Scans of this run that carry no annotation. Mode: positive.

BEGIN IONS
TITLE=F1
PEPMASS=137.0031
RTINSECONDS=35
76.997 96
77.986 377
86.003 372
86.992 751
88.000 116
95.009 999
96.000 851
104.014 633
116.007 181
125.012 71
END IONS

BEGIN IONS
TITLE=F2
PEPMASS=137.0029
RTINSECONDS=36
77.987 274
86.004 281
86.993 715
87.996 94
95.010 999
96.000 662
97.003 198
104.014 384
105.011 86
116.007 89
END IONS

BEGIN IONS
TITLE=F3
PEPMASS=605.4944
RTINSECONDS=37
152.947 429
155.937 199
170.959 834
188.967 190
247.936 114
545.489 999
545.989 200
546.479 111
566.492 107
575.495 128
END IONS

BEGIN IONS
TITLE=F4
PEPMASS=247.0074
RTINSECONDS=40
140.996 258
143.013 498
143.985 378
153.895 164
159.008 999
168.919 145
168.991 200
171.905 299
186.929 460
187.002 447
END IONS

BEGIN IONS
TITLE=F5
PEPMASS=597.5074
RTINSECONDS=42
170.957 174
329.028 107
442.489 152
507.500 233
519.486 378
528.494 999
528.995 164
537.499 188
545.956 86
565.963 98
END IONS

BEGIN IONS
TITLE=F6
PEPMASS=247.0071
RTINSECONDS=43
90.904 176
143.013 286
143.983 350
153.896 177
159.008 999
168.918 174
168.992 315
171.906 238
186.929 257
187.004 481
END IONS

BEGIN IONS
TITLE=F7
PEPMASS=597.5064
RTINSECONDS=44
152.952 88
170.956 127
329.981 96
433.942 112
451.496 125
528.499 999
537.507 127
545.489 262
545.977 85
565.953 150
END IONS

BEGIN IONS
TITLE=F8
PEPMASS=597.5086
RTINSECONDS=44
136.980 211
137.927 162
152.947 159
154.987 255
155.932 172
519.499 168
528.499 999
528.998 161
537.503 144
565.958 198
END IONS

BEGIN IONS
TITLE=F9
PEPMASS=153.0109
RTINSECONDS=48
78.996 362
88.989 141
97.008 999
101.014 199
104.994 152
106.976 214
123.008 245
139.002 137
140.981 330
141.018 250
END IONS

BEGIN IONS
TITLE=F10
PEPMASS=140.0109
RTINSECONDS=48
78.997 79
90.984 77
97.005 999
99.003 306
100.018 86
117.013 191
120.956 101
120.984 80
124.965 223
125.001 92
END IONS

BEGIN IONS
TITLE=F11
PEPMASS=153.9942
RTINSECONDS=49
78.997 358
79.020 535
90.948 312
97.008 999
102.011 161
104.994 190
106.977 126
108.990 128
124.957 128
126.998 253
END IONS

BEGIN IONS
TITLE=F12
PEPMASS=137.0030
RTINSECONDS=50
77.988 282
86.002 225
86.993 599
95.009 999
95.998 779
96.995 60
99.006 70
104.015 366
109.983 60
116.008 74
END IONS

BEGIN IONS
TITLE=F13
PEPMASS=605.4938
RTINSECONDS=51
152.948 381
155.934 198
170.959 999
171.955 92
188.969 129
247.933 101
545.490 912
545.992 218
546.492 125
575.496 188
END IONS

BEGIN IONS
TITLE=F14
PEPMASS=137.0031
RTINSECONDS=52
76.997 109
77.986 384
86.004 219
86.992 999
87.997 78
95.009 794
95.997 794
99.964 77
104.013 595
116.006 273
END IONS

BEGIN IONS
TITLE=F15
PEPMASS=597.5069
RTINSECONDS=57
152.950 162
170.958 215
175.987 176
442.496 244
451.498 441
519.492 476
528.499 999
529.008 717
537.505 176
545.503 209
END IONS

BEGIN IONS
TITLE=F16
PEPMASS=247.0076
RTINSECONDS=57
125.003 244
143.013 472
143.983 190
153.895 241
159.007 999
168.919 304
168.992 344
171.905 521
186.929 820
187.003 800
END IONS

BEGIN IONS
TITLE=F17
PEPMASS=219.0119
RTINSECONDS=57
97.008 118
99.003 169
140.996 394
141.990 63
143.983 494
145.980 70
152.969 76
158.954 167
159.009 999
200.996 72
END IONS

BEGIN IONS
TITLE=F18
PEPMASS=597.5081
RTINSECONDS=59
154.986 89
170.955 104
172.993 131
451.495 96
519.491 155
519.996 146
528.496 999
528.995 175
529.495 198
537.503 135
END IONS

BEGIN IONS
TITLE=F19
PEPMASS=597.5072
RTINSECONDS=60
95.009 138
136.975 90
150.952 125
170.959 165
395.483 185
451.497 97
498.501 102
519.494 383
528.497 999
537.496 113
END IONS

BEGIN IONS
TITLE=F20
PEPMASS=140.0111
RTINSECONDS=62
78.995 215
80.911 136
80.991 169
92.990 117
97.010 956
99.003 999
118.999 160
124.966 242
125.016 124
133.993 111
END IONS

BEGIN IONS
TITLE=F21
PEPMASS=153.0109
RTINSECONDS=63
78.997 408
90.949 194
97.007 999
101.016 241
109.012 250
110.018 271
122.972 142
123.009 263
139.001 199
140.979 228
END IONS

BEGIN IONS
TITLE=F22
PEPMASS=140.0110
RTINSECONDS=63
77.018 121
78.995 575
97.007 896
97.997 112
99.002 999
107.964 120
116.021 149
119.014 177
127.954 121
129.955 131
END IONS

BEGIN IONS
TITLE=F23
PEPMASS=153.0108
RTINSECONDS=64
78.995 436
90.950 217
97.008 999
101.015 200
104.997 244
109.013 207
110.019 201
118.018 423
127.002 197
140.983 182
END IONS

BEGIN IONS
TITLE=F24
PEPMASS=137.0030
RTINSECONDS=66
76.996 82
77.984 227
86.002 278
86.992 999
91.927 52
95.009 476
95.999 567
102.955 57
104.012 237
116.006 164
END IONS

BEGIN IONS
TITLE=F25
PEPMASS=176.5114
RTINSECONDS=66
76.997 73
86.003 322
86.993 130
95.009 999
96.003 167
104.014 473
107.002 56
116.006 320
125.011 113
146.009 153
END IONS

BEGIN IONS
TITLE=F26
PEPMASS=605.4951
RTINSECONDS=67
137.922 112
152.947 499
155.934 180
170.958 879
173.946 104
188.968 213
321.931 95
545.490 999
545.991 135
566.481 123
END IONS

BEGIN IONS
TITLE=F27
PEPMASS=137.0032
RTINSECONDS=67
77.986 442
80.011 67
86.002 569
86.992 817
95.009 999
95.999 815
97.002 66
104.015 327
116.006 107
125.011 91
END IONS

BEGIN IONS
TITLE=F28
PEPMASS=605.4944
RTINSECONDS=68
137.925 134
152.949 689
155.936 108
168.964 131
170.958 999
247.934 165
545.488 856
545.993 226
565.960 132
575.488 173
END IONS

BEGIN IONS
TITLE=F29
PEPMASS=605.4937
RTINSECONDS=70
137.924 200
152.949 883
155.936 393
170.958 999
188.969 260
321.928 151
545.491 951
546.488 200
566.479 148
575.498 215
END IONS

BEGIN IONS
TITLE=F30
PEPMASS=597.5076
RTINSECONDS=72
152.948 85
170.957 173
451.490 160
498.502 114
519.486 246
528.498 999
528.994 167
537.500 187
545.953 115
565.977 121
END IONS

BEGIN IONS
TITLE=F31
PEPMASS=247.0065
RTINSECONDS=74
90.904 170
125.002 217
143.011 260
143.983 382
159.007 999
168.920 267
168.992 268
171.906 266
186.929 545
187.002 526
END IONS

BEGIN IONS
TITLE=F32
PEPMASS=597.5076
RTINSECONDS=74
136.975 127
154.986 217
321.923 123
451.495 124
519.488 201
528.497 999
529.000 326
529.496 145
545.496 127
565.961 141
END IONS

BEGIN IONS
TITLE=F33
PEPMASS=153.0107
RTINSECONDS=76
78.993 272
90.978 147
97.007 999
101.010 153
104.960 174
104.994 183
110.019 150
118.015 182
123.009 502
141.019 373
END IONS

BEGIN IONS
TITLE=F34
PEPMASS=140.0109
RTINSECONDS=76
78.995 461
96.001 234
97.009 999
99.002 954
108.021 288
119.011 161
125.004 246
125.954 267
126.981 202
136.930 190
END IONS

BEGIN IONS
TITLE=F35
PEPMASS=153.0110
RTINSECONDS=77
78.996 111
97.007 999
101.013 148
104.994 94
108.993 159
118.020 150
122.970 142
123.010 253
139.002 100
141.017 170
END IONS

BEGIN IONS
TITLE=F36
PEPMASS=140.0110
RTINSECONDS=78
78.997 433
95.990 122
97.007 999
99.004 699
104.957 209
116.964 198
117.020 124
124.961 280
125.975 168
129.960 109
END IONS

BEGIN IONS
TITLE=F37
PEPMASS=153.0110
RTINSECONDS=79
78.997 280
79.023 155
97.008 999
101.013 340
110.018 425
118.016 240
123.007 211
123.977 116
140.979 437
141.017 185
END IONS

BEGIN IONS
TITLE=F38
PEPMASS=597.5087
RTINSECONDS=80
136.975 120
154.982 117
170.958 156
395.488 139
472.484 146
519.484 417
528.499 999
528.996 304
537.499 274
565.966 186
END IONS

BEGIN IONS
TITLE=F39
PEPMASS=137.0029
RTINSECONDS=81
76.977 59
77.986 156
86.002 338
86.992 599
87.994 74
95.009 999
95.999 705
97.009 94
102.952 103
104.015 499
END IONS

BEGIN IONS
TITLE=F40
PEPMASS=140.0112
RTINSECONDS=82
78.993 203
80.993 111
88.991 248
97.008 914
99.002 999
104.013 177
109.943 137
122.973 134
123.979 159
124.969 328
END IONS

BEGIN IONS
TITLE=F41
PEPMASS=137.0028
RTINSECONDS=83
77.986 280
86.002 152
86.994 460
95.010 886
95.999 999
97.006 91
102.951 135
104.014 534
116.005 149
125.010 162
END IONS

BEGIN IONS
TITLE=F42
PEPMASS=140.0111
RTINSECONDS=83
78.994 319
80.991 244
96.971 127
97.008 999
99.003 476
101.005 250
110.009 209
115.020 252
123.965 118
126.984 107
END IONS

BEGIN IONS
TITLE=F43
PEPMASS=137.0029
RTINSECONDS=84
76.997 234
77.987 328
78.989 86
86.006 343
86.992 679
95.008 999
95.981 86
95.998 519
97.006 147
104.013 532
END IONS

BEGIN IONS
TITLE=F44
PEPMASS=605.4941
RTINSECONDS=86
137.926 131
150.951 115
152.947 485
155.935 134
170.959 923
188.970 162
545.487 999
545.982 191
566.484 187
575.493 192
END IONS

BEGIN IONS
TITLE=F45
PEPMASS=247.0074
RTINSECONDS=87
125.002 283
143.013 587
143.984 601
153.896 146
159.008 999
168.918 312
168.992 288
171.906 248
186.930 677
187.004 693
END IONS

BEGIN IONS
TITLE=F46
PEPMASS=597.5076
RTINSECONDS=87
154.985 71
226.093 62
433.478 74
519.496 198
520.025 92
528.495 999
528.996 193
529.492 97
538.013 173
565.969 89
END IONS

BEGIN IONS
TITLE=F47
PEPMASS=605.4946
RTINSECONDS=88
150.950 81
152.948 404
155.935 224
170.958 999
188.968 129
247.937 72
545.489 794
545.990 121
565.961 94
575.492 89
END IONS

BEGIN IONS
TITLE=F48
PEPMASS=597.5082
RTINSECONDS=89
136.970 149
451.481 148
498.492 246
507.488 123
519.493 220
520.493 128
528.497 999
528.997 242
537.498 210
565.967 189
END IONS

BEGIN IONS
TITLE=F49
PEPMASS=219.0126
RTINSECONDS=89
140.998 132
143.985 394
145.981 74
150.955 58
152.968 80
155.953 48
158.956 106
159.007 999
161.014 66
219.010 251
END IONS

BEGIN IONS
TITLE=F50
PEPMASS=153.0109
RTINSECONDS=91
78.995 461
97.008 999
101.014 264
104.995 118
106.974 167
109.011 146
110.019 144
123.010 233
140.980 187
141.016 390
END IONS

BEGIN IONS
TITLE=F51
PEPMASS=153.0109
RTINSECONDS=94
78.995 686
96.986 185
97.009 999
104.992 218
108.987 215
109.011 319
110.019 307
138.999 444
140.981 276
141.016 506
END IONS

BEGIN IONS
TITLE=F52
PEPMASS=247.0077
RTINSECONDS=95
125.001 305
143.013 347
143.986 280
153.894 158
159.008 999
168.917 154
168.992 178
171.904 402
186.927 429
187.004 440
END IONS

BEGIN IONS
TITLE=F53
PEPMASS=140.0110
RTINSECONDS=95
70.045 155
78.993 636
79.057 164
80.993 241
96.985 135
97.007 999
99.004 815
123.979 136
124.964 639
125.973 129
END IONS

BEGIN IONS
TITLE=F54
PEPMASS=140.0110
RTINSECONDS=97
78.982 94
78.995 360
79.020 162
80.995 198
95.022 112
97.008 999
99.004 692
115.018 109
124.965 486
125.959 100
END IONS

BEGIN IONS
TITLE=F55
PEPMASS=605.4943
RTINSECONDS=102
152.947 663
155.931 240
170.959 929
173.946 192
188.970 380
247.935 161
545.490 999
545.990 193
565.964 221
575.491 189
END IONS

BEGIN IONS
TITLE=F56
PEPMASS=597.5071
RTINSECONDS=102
95.012 108
154.985 164
172.995 90
247.936 95
341.942 99
519.487 349
528.494 999
529.005 371
545.487 171
565.974 92
END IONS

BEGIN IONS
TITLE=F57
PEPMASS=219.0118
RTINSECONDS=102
97.009 136
122.982 100
125.976 79
140.996 121
143.983 373
145.978 76
158.959 60
159.007 999
178.952 64
201.001 110
END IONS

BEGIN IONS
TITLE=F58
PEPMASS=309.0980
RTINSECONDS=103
74.929 138
147.044 27
152.946 73
167.071 39
170.956 96
188.966 151
230.914 42
230.956 28
248.973 27
309.095 999
END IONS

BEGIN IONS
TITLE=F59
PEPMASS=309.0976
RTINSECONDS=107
74.930 103
76.927 39
152.946 200
170.957 211
185.044 128
188.965 117
201.027 55
209.056 51
230.960 49
309.095 999
END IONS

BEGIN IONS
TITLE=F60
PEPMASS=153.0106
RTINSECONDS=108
78.996 285
97.008 999
101.012 106
104.996 181
109.011 164
110.018 283
118.017 188
123.009 115
140.980 425
141.015 140
END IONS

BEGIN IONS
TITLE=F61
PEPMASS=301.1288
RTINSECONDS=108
84.960 159
128.948 95
137.012 118
146.008 87
152.964 107
155.019 195
199.025 92
223.004 97
267.050 109
301.127 999
END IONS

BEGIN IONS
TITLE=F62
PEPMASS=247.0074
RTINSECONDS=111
125.001 339
143.014 383
143.983 381
153.894 272
159.007 999
168.917 177
168.993 391
171.906 171
186.927 549
187.002 923
END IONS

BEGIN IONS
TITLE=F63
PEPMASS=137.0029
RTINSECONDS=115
76.998 186
77.986 347
78.995 65
86.004 354
86.992 787
87.929 61
95.010 999
95.998 576
104.013 445
116.007 245
END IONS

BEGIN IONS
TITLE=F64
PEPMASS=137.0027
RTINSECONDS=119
77.977 77
86.002 433
86.992 888
88.001 82
95.009 999
95.997 429
97.003 85
103.983 92
104.015 493
107.988 78
END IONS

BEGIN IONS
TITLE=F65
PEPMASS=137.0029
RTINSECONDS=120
77.986 328
78.988 42
86.002 340
86.992 999
87.991 41
95.010 915
95.999 814
104.016 528
107.990 41
116.007 50
END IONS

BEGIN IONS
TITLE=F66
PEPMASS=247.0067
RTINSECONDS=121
90.904 178
143.013 539
143.984 498
153.893 266
159.008 999
168.918 356
168.993 509
171.902 560
186.929 793
187.002 574
END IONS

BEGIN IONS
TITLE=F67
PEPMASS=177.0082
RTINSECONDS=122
86.002 249
86.996 90
95.009 999
96.005 204
104.015 414
105.013 93
116.005 239
117.003 115
125.011 123
147.005 99
END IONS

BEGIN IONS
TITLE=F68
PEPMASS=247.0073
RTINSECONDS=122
125.002 252
140.999 291
143.013 294
143.985 342
159.008 999
168.919 231
168.993 452
171.904 327
186.928 450
187.002 882
END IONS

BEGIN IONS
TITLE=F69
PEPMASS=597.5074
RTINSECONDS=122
102.090 533
123.116 252
159.065 299
184.164 287
202.110 343
216.125 393
255.001 242
519.083 291
519.499 302
528.498 999
END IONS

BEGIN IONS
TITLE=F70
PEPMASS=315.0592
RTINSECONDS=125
98.975 588
107.049 999
134.980 354
135.048 462
146.996 345
163.041 759
195.003 300
197.010 400
237.032 365
238.029 329
END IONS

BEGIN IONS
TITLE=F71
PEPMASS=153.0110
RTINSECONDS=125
90.979 220
97.008 999
101.014 473
104.993 212
108.991 383
110.020 221
123.008 243
140.980 271
141.016 422
141.990 245
END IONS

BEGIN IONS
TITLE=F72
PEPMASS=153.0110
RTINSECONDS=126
78.994 193
79.020 102
90.978 113
97.007 999
101.018 161
110.018 155
118.017 171
123.009 153
140.979 431
141.015 108
END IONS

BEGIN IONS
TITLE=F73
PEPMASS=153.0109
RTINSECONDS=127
78.996 277
97.008 999
109.011 106
120.991 65
123.008 69
123.979 92
127.003 57
140.980 293
141.019 157
141.985 70
END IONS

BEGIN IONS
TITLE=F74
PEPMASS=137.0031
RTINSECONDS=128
76.996 53
77.987 417
86.002 624
86.992 687
95.009 999
95.998 754
102.952 81
104.014 539
105.017 54
116.007 174
END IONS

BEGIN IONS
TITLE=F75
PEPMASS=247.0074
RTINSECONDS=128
125.000 183
140.997 182
143.013 514
143.984 286
159.008 999
168.919 385
168.992 392
171.905 430
186.929 784
187.003 634
END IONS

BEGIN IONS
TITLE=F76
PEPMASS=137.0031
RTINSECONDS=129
76.996 74
77.988 281
86.002 169
86.992 601
87.997 90
95.010 999
95.999 567
99.005 63
104.014 350
116.006 103
END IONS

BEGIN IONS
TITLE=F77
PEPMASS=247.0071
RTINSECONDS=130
140.996 188
143.012 405
143.984 339
153.896 217
159.008 999
168.918 370
168.991 383
171.907 266
186.930 637
187.004 673
END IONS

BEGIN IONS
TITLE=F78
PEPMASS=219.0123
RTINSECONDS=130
78.995 74
79.019 59
97.007 205
109.993 62
125.974 49
134.956 76
140.998 159
143.983 453
158.955 305
159.009 999
END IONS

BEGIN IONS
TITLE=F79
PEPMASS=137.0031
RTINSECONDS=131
77.987 215
86.004 168
86.992 483
87.993 49
95.010 999
95.999 657
97.006 82
104.015 446
116.008 209
125.015 109
END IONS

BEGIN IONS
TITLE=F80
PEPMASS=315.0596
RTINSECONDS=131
79.020 224
98.977 208
107.049 709
119.050 559
128.985 211
135.045 332
163.041 999
171.007 177
237.027 536
255.033 211
END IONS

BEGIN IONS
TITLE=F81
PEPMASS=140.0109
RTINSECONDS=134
78.997 232
80.992 336
90.988 140
97.007 739
99.004 999
108.987 115
110.008 181
117.014 117
119.014 226
124.966 559
END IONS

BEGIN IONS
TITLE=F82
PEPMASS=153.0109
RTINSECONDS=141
78.998 146
79.020 327
88.991 145
97.008 999
104.995 478
108.957 133
110.018 220
123.010 360
140.979 207
141.016 412
END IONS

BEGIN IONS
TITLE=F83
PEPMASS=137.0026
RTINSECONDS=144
77.986 427
86.002 247
86.992 837
87.996 132
95.010 999
95.999 991
97.004 128
104.015 703
116.008 195
125.013 137
END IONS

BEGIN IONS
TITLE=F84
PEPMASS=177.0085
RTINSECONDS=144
86.002 216
86.994 151
87.995 103
95.009 999
96.006 207
104.015 485
105.013 118
116.007 129
125.012 123
126.009 122
END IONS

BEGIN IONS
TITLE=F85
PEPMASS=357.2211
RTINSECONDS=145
144.081 106
158.099 124
183.097 134
210.127 162
220.107 70
221.119 114
239.129 91
325.190 168
326.208 92
357.222 999
END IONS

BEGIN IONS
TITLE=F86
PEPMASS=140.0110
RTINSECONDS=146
78.995 671
80.991 228
88.991 362
97.008 999
99.002 999
101.993 174
110.011 146
117.015 211
122.972 134
124.968 639
END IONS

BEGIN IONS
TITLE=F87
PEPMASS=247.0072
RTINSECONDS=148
125.002 201
143.013 378
143.985 388
153.894 271
159.008 999
168.920 217
168.992 240
171.905 325
186.929 621
187.003 578
END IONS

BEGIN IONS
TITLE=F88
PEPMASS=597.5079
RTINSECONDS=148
170.955 135
251.031 91
433.934 95
451.484 107
498.498 247
519.492 179
528.495 999
528.995 387
545.962 90
565.963 189
END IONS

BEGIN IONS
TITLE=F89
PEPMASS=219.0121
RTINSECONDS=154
99.004 152
129.002 52
140.997 185
143.935 50
143.987 353
145.981 112
158.957 152
159.008 999
200.999 82
219.008 82
END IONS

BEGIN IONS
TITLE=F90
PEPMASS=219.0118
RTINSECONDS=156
97.007 104
98.996 64
122.984 69
140.997 287
143.928 152
143.984 570
158.956 177
159.007 999
201.000 109
219.012 113
END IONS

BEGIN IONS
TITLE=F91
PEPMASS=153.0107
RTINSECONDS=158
78.994 238
88.994 230
97.008 999
101.014 98
104.995 102
108.991 127
109.012 172
110.024 104
140.981 196
141.020 93
END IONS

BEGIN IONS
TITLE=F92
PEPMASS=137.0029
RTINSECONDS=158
77.988 214
86.004 253
86.992 602
87.928 55
95.009 999
95.998 875
99.005 78
104.015 529
116.005 136
125.011 55
END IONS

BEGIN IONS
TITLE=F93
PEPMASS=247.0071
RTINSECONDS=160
125.002 265
143.012 579
143.985 382
153.893 361
159.008 999
168.917 329
168.992 336
171.905 463
186.928 565
187.003 729
END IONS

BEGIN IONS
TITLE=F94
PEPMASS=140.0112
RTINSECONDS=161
78.996 316
79.020 103
88.994 96
97.008 999
99.003 539
104.955 77
108.996 124
124.965 271
125.971 137
127.989 101
END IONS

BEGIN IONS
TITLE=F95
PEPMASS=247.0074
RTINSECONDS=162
125.002 230
143.012 560
143.984 295
153.896 416
159.008 999
168.918 233
168.993 380
171.905 499
186.929 742
187.001 633
END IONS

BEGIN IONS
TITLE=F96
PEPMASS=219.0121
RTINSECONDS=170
110.984 83
140.996 290
143.930 164
143.982 470
144.969 115
145.979 99
158.959 235
159.007 999
176.942 65
219.014 242
END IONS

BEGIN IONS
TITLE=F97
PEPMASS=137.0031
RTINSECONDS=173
77.987 303
86.002 197
86.993 863
87.929 58
88.007 86
95.009 999
95.999 555
104.013 302
116.008 74
125.012 180
END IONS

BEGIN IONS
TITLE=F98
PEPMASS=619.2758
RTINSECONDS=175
219.018 132
237.028 379
279.040 520
411.082 146
433.221 122
514.244 347
514.746 144
580.269 999
580.772 692
581.275 169
END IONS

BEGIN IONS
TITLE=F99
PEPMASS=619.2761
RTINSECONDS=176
219.020 182
237.029 297
279.042 622
321.049 145
433.217 212
514.244 325
514.746 145
580.270 999
580.770 606
581.273 216
END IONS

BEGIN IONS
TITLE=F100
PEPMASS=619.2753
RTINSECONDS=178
201.015 187
219.019 208
237.030 167
261.028 382
279.041 656
514.275 204
550.282 171
580.276 999
580.761 196
581.266 261
END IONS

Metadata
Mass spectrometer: Maxis II HD Bruker q-TOF
Preparation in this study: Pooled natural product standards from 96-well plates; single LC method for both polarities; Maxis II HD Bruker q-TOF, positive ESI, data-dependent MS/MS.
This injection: run type: standard
Project: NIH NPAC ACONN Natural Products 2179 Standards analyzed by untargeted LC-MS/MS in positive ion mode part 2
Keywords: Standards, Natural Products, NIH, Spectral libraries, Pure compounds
